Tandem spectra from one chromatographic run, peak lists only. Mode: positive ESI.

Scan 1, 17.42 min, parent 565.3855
strong (>30%): 123.117 159.081 161.098 173.092 199.121 201.130 213.124 215.144 227.145 229.160 243.176 269.191 281.192 282.192 283.208 441.276 442.273 443.291

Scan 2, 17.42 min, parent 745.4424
strong (>30%): 441.278 501.300 565.403 566.406 625.421
medium (5-30%): 161.094 173.095 213.129 215.143 227.140 229.159 281.191 283.206 442.273 502.301 567.398 626.419 685.442

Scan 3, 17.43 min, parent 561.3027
strong (>30%): 159.080 441.277 442.278
medium (5-30%): 160.082 161.096 173.096 201.127 213.130 215.143 219.104 225.121 227.141 229.158 239.143 269.191 385.214 443.286 501.293

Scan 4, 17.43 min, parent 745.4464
strong (>30%): 441.277 565.402 566.403 625.424
medium (5-30%): 173.096 213.124 215.145 227.143 229.155 281.188 283.203 442.292 475.288 501.301 502.298 567.410 583.417 626.419

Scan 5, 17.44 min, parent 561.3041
strong (>30%): 159.080 441.277 442.279
medium (5-30%): 161.094 173.098 201.127 213.125 215.141 219.101 225.131 227.143 229.159 239.138 269.189 281.187 305.148 385.214 501.298

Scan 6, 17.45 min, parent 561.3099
strong (>30%): 159.080 441.278 442.282
medium (5-30%): 161.095 173.101 199.111 201.129 213.127 215.144 219.101 225.120 227.143 269.185 281.186 295.206 385.205 443.275 501.304

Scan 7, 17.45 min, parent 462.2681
strong (>30%): 175.111 283.206
medium (5-30%): 109.100 161.095 173.090 176.118 187.139 219.102 227.142 241.154 284.207
weak (<5%): 123.118 159.080 185.095 199.107 201.120 213.120 229.153

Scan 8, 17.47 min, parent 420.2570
strong (>30%): 175.112 283.204
medium (5-30%): 109.099 159.080 161.096 176.117 185.096 189.128 199.113 201.128 213.126 219.101 227.143 228.148 241.159 284.206
weak (<5%): 81.069 220.102

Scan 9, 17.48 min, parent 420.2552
strong (>30%): 175.112 219.102 283.204
medium (5-30%): 81.071 109.100 159.080 161.093 173.096 176.114 185.093 187.110 199.111 201.128 213.123 220.106 227.141 241.156 284.211

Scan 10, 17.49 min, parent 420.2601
strong (>30%): 175.111 219.099 227.143 283.205
medium (5-30%): 69.069 109.101 159.082 161.096 173.097 176.114 185.098 199.108 201.129 213.133 220.107 228.148 241.160 284.213

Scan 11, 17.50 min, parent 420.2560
strong (>30%): 175.113 227.143 283.205
medium (5-30%): 95.087 109.102 159.083 161.096 173.094 176.113 185.096 189.126 201.131 213.128 219.102 220.102 241.159 284.208
weak (<5%): 228.146

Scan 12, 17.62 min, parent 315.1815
strong (>30%): 109.100
medium (5-30%): 67.053 81.073 110.102 189.090 207.100 231.109 315.184

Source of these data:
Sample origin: Eremophila microtheca
Acquired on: micrOTOF-Q II
Phylogenetic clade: h14
Setting: eremean
Material: leaf extract
Study: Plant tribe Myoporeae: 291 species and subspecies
